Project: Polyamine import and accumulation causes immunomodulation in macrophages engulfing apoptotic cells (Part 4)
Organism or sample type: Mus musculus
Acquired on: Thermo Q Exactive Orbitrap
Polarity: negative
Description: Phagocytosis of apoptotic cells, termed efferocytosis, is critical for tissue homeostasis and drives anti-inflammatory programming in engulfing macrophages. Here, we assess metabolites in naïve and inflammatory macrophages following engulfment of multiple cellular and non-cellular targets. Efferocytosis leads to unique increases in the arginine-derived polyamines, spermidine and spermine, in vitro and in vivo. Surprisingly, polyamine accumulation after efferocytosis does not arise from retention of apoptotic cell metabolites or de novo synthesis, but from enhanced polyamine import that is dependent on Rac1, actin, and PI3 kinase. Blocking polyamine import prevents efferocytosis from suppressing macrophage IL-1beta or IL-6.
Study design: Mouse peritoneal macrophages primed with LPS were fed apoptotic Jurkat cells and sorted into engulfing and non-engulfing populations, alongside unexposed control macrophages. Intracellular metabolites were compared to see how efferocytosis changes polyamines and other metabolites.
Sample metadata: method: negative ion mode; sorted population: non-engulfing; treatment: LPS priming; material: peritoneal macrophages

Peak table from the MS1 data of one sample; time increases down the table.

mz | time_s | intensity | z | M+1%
304.964 | 63 | 1.0e4 | - | -
316.900 | 64 | 1.7e4 | - | -
266.879 | 64 | 1.3e4 | - | -
384.888 | 64 | 1.3e4 | - | -
141.024 | 64 | 1.8e4 | - | -
244.897 | 65 | 2.2e4 | - | -
158.045 | 65 | 1.1e4 | - | -
117.033 | 65 | 9.9e3 | - | -
286.937 | 65 | 1.1e5 | - | -
288.953 | 65 | 7.1e4 | - | -
186.938 | 65 | 4.8e4 | - | -
234.923 | 65 | 3.6e4 | - | -
152.938 | 65 | 2.3e4 | - | -
356.940 | 65 | 2.0e4 | - | -
244.971 | 65 | 1.5e4 | - | -
278.905 | 65 | 1.5e4 | - | -
182.922 | 65 | 1.4e4 | - | -
304.926 | 65 | 1.3e4 | - | -
219.952 | 65 | 1.2e4 | - | -
221.957 | 65 | 9.6e3 | - | -
176.983 | 65 | 8.9e4 | - | -
208.920 | 65 | 8.2e4 | - | -
276.908 | 65 | 4.9e4 | - | -
210.917 | 65 | 2.7e4 | - | -
238.931 | 65 | 2.5e4 | - | -
226.931 | 65 | 1.8e4 | - | -
164.894 | 65 | 1.7e4 | - | -
93.990 | 65 | 1.5e4 | - | -
382.872 | 65 | 1.0e4 | - | -
346.911 | 65 | 1.0e4 | - | -
129.969 | 65 | 8.4e3 | - | -
316.947 | 66 | 3.1e4 | - | -
384.935 | 67 | 1.2e4 | - | -
394.917 | 68 | 2.1e4 | - | -
76.957 | 68 | 2.5e4 | - | -
138.018 | 68 | 1.8e4 | - | -
392.901 | 68 | 1.7e4 | - | -
116.932 | 68 | 1.7e4 | - | -
170.081 | 68 | 9.3e3 | - | -
164.963 | 68 | 9.0e3 | - | -
129.037 | 68 | 8.9e3 | - | -
109.028 | 68 | 8.1e3 | - | -
143.006 | 68 | 7.1e3 | - | -
220.965 | 68 | 9.3e4 | - | -
258.942 | 68 | 8.1e4 | - | -
100.998 | 68 | 3.5e4 | - | -
176.935 | 68 | 1.6e4 | - | -
274.916 | 68 | 1.5e4 | - | -
174.886 | 68 | 1.4e4 | - | -
137.054 | 68 | 1.1e4 | - | -
168.951 | 68 | 9.5e3 | - | -
460.888 | 69 | 1.3e4 | - | -
314.885 | 69 | 1.1e4 | - | -
96.027 | 69 | 8.0e3 | - | -
232.944 | 69 | 3.5e4 | - | -
182.988 | 69 | 2.5e4 | - | -
274.885 | 69 | 1.7e4 | - | -
180.925 | 70 | 3.8e4 | - | -
206.928 | 70 | 1.8e4 | - | -
222.915 | 70 | 9.8e3 | - | -
185.017 | 70 | 7.8e3 | - | -
168.972 | 70 | 2.0e4 | - | -
230.955 | 70 | 1.6e4 | - | -
141.091 | 71 | 8.7e3 | - | -
219.175 | 71 | 7.6e3 | - | -
114.029 | 71 | 1.2e4 | - | -
141.021 | 72 | 2.8e4 | - | -
112.988 | 72 | 1.5e4 | - | -
343.994 | 72 | 1.1e4 | - | -
185.081 | 72 | 8.1e3 | - | -
186.112 | 72 | 1.9e4 | - | -
116.923 | 72 | 1.8e4 | - | -
230.947 | 72 | 1.3e4 | - | -
131.035 | 72 | 8.9e3 | - | -
115.022 | 72 | 8.5e3 | - | -
149.034 | 72 | 7.4e3 | - | -
136.961 | 73 | 1.6e4 | - | -
96.044 | 73 | 9.7e3 | - | -
117.044 | 73 | 8.7e3 | - | -
69.016 | 74 | 2.5e4 | - | -
156.894 | 74 | 2.4e4 | - | -
127.005 | 74 | 2.2e4 | - | -
109.014 | 74 | 1.3e4 | - | -
103.017 | 74 | 1.3e4 | - | -
104.034 | 74 | 1.0e4 | - | -
314.885 | 74 | 8.9e3 | - | -
112.988 | 74 | 1.7e4 | - | -
158.943 | 74 | 1.6e4 | - | -
144.974 | 74 | 1.2e4 | - | -
132.966 | 74 | 1.1e4 | - | -
85.993 | 74 | 8.3e3 | - | -
233.968 | 74 | 7.4e3 | - | -
164.070 | 75 | 1.6e4 | - | -
118.925 | 76 | 6.7e4 | - | -
256.926 | 76 | 3.4e4 | - | -
324.914 | 76 | 3.2e4 | - | -
117.029 | 76 | 2.0e4 | - | -
116.923 | 76 | 1.7e4 | - | -
140.979 | 76 | 1.1e4 | - | -
364.906 | 76 | 1.0e4 | - | -
97.028 | 76 | 8.4e3 | - | -
121.003 | 76 | 7.9e3 | - | -
158.125 | 76 | 7.3e3 | - | -
206.897 | 76 | 3.6e4 | - | -
190.954 | 77 | 1.6e5 | - | -
160.891 | 77 | 2.7e4 | - | -
141.021 | 77 | 2.7e4 | - | -
116.931 | 77 | 1.8e4 | - | -
109.028 | 77 | 1.2e4 | - | -
103.017 | 77 | 1.1e4 | - | -
198.965 | 77 | 1.0e4 | - | -
270.974 | 77 | 8.5e3 | - | -
240.946 | 77 | 7.3e3 | - | -
296.919 | 77 | 1.4e4 | - | -
100.008 | 77 | 1.1e4 | - | -
85.984 | 77 | 9.5e3 | - | -
210.007 | 77 | 7.7e3 | - | -
239.077 | 77 | 7.5e3 | - | -
102.029 | 77 | 8.3e3 | - | -
224.915 | 77 | 7.0e3 | - | -
117.986 | 78 | 7.1e3 | - | -
270.942 | 79 | 1.1e4 | - | -
120.995 | 79 | 8.5e3 | - | -
168.951 | 79 | 7.5e3 | - | -
115.022 | 80 | 7.7e3 | - | -
117.044 | 80 | 7.7e3 | - | -
86.006 | 80 | 7.3e3 | - | -
187.009 | 81 | 6.9e3 | - | -
116.923 | 81 | 1.9e4 | - | -
166.956 | 81 | 9.9e3 | - | -
159.040 | 81 | 6.2e3 | - | -
199.169 | 82 | 1.0e4 | - | -
236.939 | 83 | 7.2e3 | - | -
167.045 | 83 | 7.0e3 | - | -
109.998 | 83 | 9.2e3 | - | -
93.995 | 83 | 9.1e3 | - | -
196.868 | 83 | 8.6e3 | - | -
156.000 | 83 | 8.3e3 | - | -
184.076 | 83 | 7.0e3 | - | -
100.932 | 83 | 6.5e3 | - | -
96.959 | 84 | 5.4e4 | - | -
228.931 | 84 | 2.8e4 | - | -
116.923 | 84 | 2.2e4 | - | -
122.966 | 84 | 1.5e4 | - | -
126.996 | 84 | 1.3e4 | - | -
117.044 | 84 | 1.0e4 | - | -
169.086 | 84 | 8.9e3 | - | -
114.979 | 84 | 7.8e3 | - | -
115.000 | 84 | 1.7e4 | - | -
174.946 | 84 | 1.5e4 | - | -
124.014 | 84 | 1.2e4 | - | -
117.037 | 84 | 7.1e3 | - | -
118.925 | 85 | 7.2e4 | - | -
162.892 | 85 | 3.9e4 | - | -
73.039 | 85 | 3.3e4 | - | -
178.902 | 85 | 2.3e4 | - | -
132.922 | 85 | 2.1e4 | - | -
161.893 | 85 | 1.5e4 | - | -
88.986 | 85 | 1.2e4 | - | -
214.939 | 85 | 8.4e3 | - | -
184.967 | 85 | 6.8e3 | - | -
159.893 | 85 | 2.3e4 | - | -
141.022 | 85 | 1.8e4 | - | -
85.998 | 85 | 1.2e4 | - | -
116.053 | 85 | 1.6e4 | - | -
244.874 | 86 | 9.5e3 | - | -
140.979 | 86 | 6.3e3 | - | -
112.980 | 86 | 1.6e4 | - | -
76.986 | 88 | 7.6e4 | - | -
100.984 | 88 | 1.1e5 | - | -
83.995 | 88 | 5.7e3 | - | -
156.920 | 89 | 3.4e4 | - | -
188.938 | 89 | 2.6e4 | - | -
145.050 | 89 | 1.6e4 | - | -
294.903 | 89 | 7.5e3 | - | -
130.094 | 89 | 6.9e3 | - | -
343.994 | 89 | 6.2e3 | - | -
154.989 | 89 | 6.2e3 | - | -
162.967 | 89 | 1.6e5 | - | -
162.959 | 89 | 7.8e4 | - | -
194.905 | 89 | 4.4e4 | - | -
116.932 | 89 | 1.6e4 | - | -
118.941 | 89 | 1.1e4 | - | -
132.019 | 89 | 6.3e3 | - | -
184.949 | 90 | 3.0e4 | - | -
150.961 | 90 | 2.9e4 | - | -
156.954 | 90 | 1.9e4 | - | -
158.892 | 90 | 1.5e4 | - | -
166.956 | 90 | 1.2e4 | - | -
163.966 | 90 | 1.0e4 | - | -
98.965 | 90 | 6.6e3 | - | -
111.038 | 90 | 5.5e3 | - | -
144.073 | 90 | 6.9e3 | - | -
157.024 | 90 | 6.3e3 | - | -
131.045 | 91 | 1.5e4 | - | -
150.888 | 91 | 6.8e3 | - | -
88.047 | 91 | 1.0e4 | - | -
161.099 | 92 | 8.7e3 | - | -
206.942 | 92 | 7.9e3 | - | -
88.998 | 92 | 6.0e3 | - | -
116.932 | 93 | 1.7e4 | - | -
154.935 | 93 | 6.9e3 | - | -
105.029 | 93 | 6.4e3 | - | -
132.966 | 93 | 6.3e3 | - | -
238.931 | 93 | 5.6e3 | - | -
134.972 | 93 | 7.8e4 | - | -
136.890 | 93 | 7.6e4 | - | -
135.893 | 93 | 3.4e4 | - | -
76.968 | 93 | 1.7e4 | - | -
138.018 | 93 | 1.6e4 | - | -
132.980 | 93 | 1.1e4 | - | -
101.979 | 93 | 1.1e4 | - | -
127.005 | 93 | 1.1e4 | - | -
103.017 | 93 | 1.1e4 | - | -
121.003 | 93 | 8.9e3 | - | -
112.026 | 93 | 8.7e3 | - | -
192.964 | 93 | 7.1e3 | - | -
118.925 | 94 | 7.2e4 | - | -
131.033 | 94 | 1.7e4 | - | -
132.899 | 94 | 1.2e4 | - | -
246.897 | 94 | 1.0e4 | - | -
131.000 | 94 | 8.7e3 | - | -
153.054 | 94 | 8.4e3 | - | -
172.957 | 94 | 2.5e4 | - | -
95.979 | 94 | 2.0e4 | - | -
138.909 | 94 | 1.4e4 | - | -
124.982 | 94 | 9.9e3 | - | -
137.890 | 94 | 9.8e3 | - | -
76.011 | 94 | 9.4e3 | - | -
156.997 | 94 | 9.0e3 | - | -
210.936 | 94 | 8.2e3 | - | -
227.201 | 94 | 8.0e3 | - | -
130.094 | 94 | 6.3e3 | - | -
102.026 | 95 | 8.0e3 | - | -
133.981 | 95 | 6.9e3 | - | -
165.018 | 95 | 6.4e3 | - | -
132.019 | 95 | 5.8e3 | - | -
190.928 | 95 | 8.0e3 | - | -
195.905 | 95 | 7.6e3 | - | -
178.962 | 95 | 7.0e3 | - | -
148.039 | 95 | 6.8e3 | - | -
89.994 | 95 | 1.5e4 | - | -
119.945 | 95 | 1.3e4 | - | -
109.022 | 95 | 7.5e3 | - | -
107.940 | 95 | 7.0e3 | - | -
177.040 | 95 | 6.5e3 | - | -
114.037 | 96 | 1.5e4 | - | -
101.974 | 96 | 9.7e3 | - | -
156.000 | 96 | 8.9e3 | - | -
193.962 | 96 | 7.5e3 | - | -
149.034 | 96 | 7.3e3 | - | -
118.028 | 96 | 6.5e3 | - | -
137.071 | 96 | 6.3e3 | - | -
106.048 | 96 | 5.5e3 | - | -
73.015 | 97 | 8.7e4 | - | -
99.027 | 97 | 2.1e4 | - | -
184.076 | 97 | 8.1e3 | - | -
134.023 | 97 | 7.1e3 | - | -
118.925 | 97 | 7.0e4 | - | -
96.976 | 97 | 1.3e4 | - | -
163.951 | 97 | 9.2e3 | - | -
88.998 | 97 | 6.3e3 | - | -
106.013 | 98 | 2.1e4 | - | -
105.029 | 98 | 6.1e3 | - | -
117.986 | 98 | 6.1e3 | - | -
90.018 | 98 | 5.6e4 | - | -
132.029 | 98 | 1.6e4 | - | -
118.013 | 98 | 1.6e4 | - | -
143.053 | 98 | 8.7e3 | - | -
214.948 | 98 | 8.3e3 | - | -
98.965 | 98 | 7.7e3 | - | -
116.985 | 98 | 7.7e3 | - | -
178.992 | 98 | 7.5e3 | - | -
242.979 | 98 | 7.5e3 | - | -
83.012 | 98 | 5.7e3 | - | -
146.965 | 99 | 3.0e4 | - | -
118.965 | 99 | 1.9e4 | - | -
92.010 | 99 | 7.7e3 | - | -
159.938 | 99 | 7.0e3 | - | -
83.995 | 99 | 6.1e3 | - | -
149.023 | 100 | 7.5e3 | - | -
72.992 | 100 | 1.4e5 | - | -
188.971 | 100 | 8.7e4 | - | -
146.960 | 100 | 3.5e4 | - | -
174.991 | 100 | 2.9e4 | - | -
116.932 | 100 | 1.7e4 | - | -
206.943 | 100 | 1.4e4 | - | -
222.955 | 100 | 1.2e4 | - | -
159.040 | 100 | 1.0e4 | - | -
132.966 | 100 | 8.2e3 | - | -
197.962 | 100 | 6.9e3 | - | -
111.026 | 100 | 6.9e3 | - | -
217.002 | 100 | 1.4e5 | 1 | 7
202.986 | 100 | 1.3e5 | 1 | 6
160.976 | 100 | 4.0e4 | - | -
177.967 | 100 | 2.3e4 | - | -
201.025 | 100 | 1.7e4 | - | -
160.938 | 100 | 1.1e4 | - | -
172.993 | 100 | 1.1e4 | - | -
103.017 | 100 | 1.0e4 | - | -
228.964 | 100 | 9.8e3 | - | -
174.955 | 101 | 4.9e4 | - | -
90.026 | 101 | 6.5e3 | - | -
221.957 | 101 | 2.8e4 | - | -
270.975 | 101 | 2.0e4 | - | -
256.959 | 101 | 1.5e4 | - | -
142.086 | 101 | 1.5e4 | - | -
143.990 | 101 | 1.1e4 | - | -
117.037 | 101 | 9.0e3 | - | -
242.943 | 101 | 8.3e3 | - | -
215.128 | 102 | 7.5e4 | - | -
284.990 | 102 | 1.9e4 | - | -
368.940 | 102 | 1.2e4 | - | -
158.006 | 102 | 1.1e4 | - | -
104.034 | 102 | 1.0e4 | - | -
176.949 | 102 | 8.3e3 | - | -
85.028 | 102 | 2.2e5 | - | -
118.991 | 102 | 3.5e4 | - | -
187.991 | 102 | 3.4e4 | - | -
145.086 | 102 | 2.3e4 | - | -
165.018 | 102 | 1.9e4 | - | -
356.940 | 102 | 1.7e4 | - | -
170.081 | 102 | 1.4e4 | - | -
158.125 | 102 | 1.3e4 | - | -
302.911 | 102 | 1.2e4 | - | -
305.023 | 103 | 6.0e4 | - | -
229.144 | 103 | 5.1e4 | - | -
288.953 | 103 | 5.0e4 | - | -
183.102 | 103 | 3.9e4 | - | -
358.995 | 103 | 3.7e4 | - | -
248.996 | 103 | 3.0e4 | - | -
373.010 | 103 | 2.4e4 | - | -
316.984 | 103 | 2.1e4 | - | -
238.931 | 103 | 2.0e4 | - | -
412.966 | 103 | 1.7e4 | - | -
155.070 | 103 | 1.6e4 | - | -
252.947 | 103 | 1.4e4 | - | -
199.097 | 103 | 1.4e4 | - | -
299.006 | 103 | 1.3e4 | - | -
185.017 | 103 | 1.3e4 | - | -
223.019 | 103 | 1.7e5 | 1 | 8
159.101 | 103 | 9.9e4 | - | -
344.979 | 103 | 6.7e4 | - | -
278.950 | 103 | 1.8e4 | - | -
264.934 | 103 | 1.6e4 | - | -
384.935 | 103 | 1.6e4 | - | -
370.956 | 103 | 1.5e4 | - | -
229.018 | 103 | 2.1e5 | - | -
194.988 | 103 | 1.9e5 | - | -
209.004 | 103 | 1.9e5 | - | -
180.972 | 103 | 1.6e5 | - | -
248.960 | 103 | 1.5e5 | - | -
291.007 | 103 | 1.0e5 | - | -
142.974 | 103 | 9.7e4 | - | -
330.963 | 103 | 7.7e4 | - | -
110.999 | 103 | 7.2e4 | - | -
238.989 | 103 | 5.3e4 | - | -
302.969 | 103 | 4.0e4 | - | -
129.004 | 103 | 3.7e4 | - | -
131.989 | 103 | 3.6e4 | - | -
169.086 | 103 | 2.8e4 | - | -
154.995 | 103 | 2.5e4 | - | -
398.950 | 103 | 2.4e4 | - | -
84.019 | 103 | 2.4e4 | - | -
96.019 | 103 | 2.3e4 | - | -
292.965 | 103 | 1.7e4 | - | -
213.112 | 103 | 1.7e4 | - | -
426.981 | 103 | 1.4e4 | - | -
95.024 | 104 | 2.3e5 | - | -
149.993 | 104 | 2.0e5 | - | -
156.990 | 104 | 1.8e5 | - | -
180.988 | 104 | 1.4e5 | - | -
276.991 | 104 | 1.3e5 | - | -
173.117 | 104 | 9.5e4 | - | -
128.958 | 104 | 7.1e4 | - | -
316.947 | 104 | 4.9e4 | - | -
166.061 | 104 | 4.2e4 | - | -
227.128 | 104 | 3.0e4 | - | -
354.924 | 104 | 2.5e4 | - | -
168.077 | 104 | 1.8e4 | - | -
103.010 | 104 | 1.7e4 | - | -
125.023 | 104 | 1.6e4 | - | -
176.045 | 104 | 1.4e4 | - | -
140.070 | 104 | 1.3e4 | - | -
142.061 | 104 | 1.2e4 | - | -
262.976 | 104 | 2.1e5 | - | -
100.039 | 104 | 1.4e5 | - | -
174.066 | 104 | 1.8e4 | - | -
153.945 | 104 | 1.2e4 | - | -
241.573 | 105 | 1.2e5 | - | -
234.064 | 105 | 1.1e5 | 2 | 27
236.095 | 105 | 1.1e5 | - | -
464.301 | 105 | 1.0e5 | - | -
294.982 | 105 | 9.2e4 | - | -
247.072 | 105 | 6.1e4 | - | -
241.144 | 105 | 5.9e4 | - | -
213.025 | 105 | 4.3e4 | - | -
514.284 | 105 | 4.1e4 | - | -
114.988 | 105 | 3.5e4 | - | -
167.019 | 105 | 3.2e4 | - | -
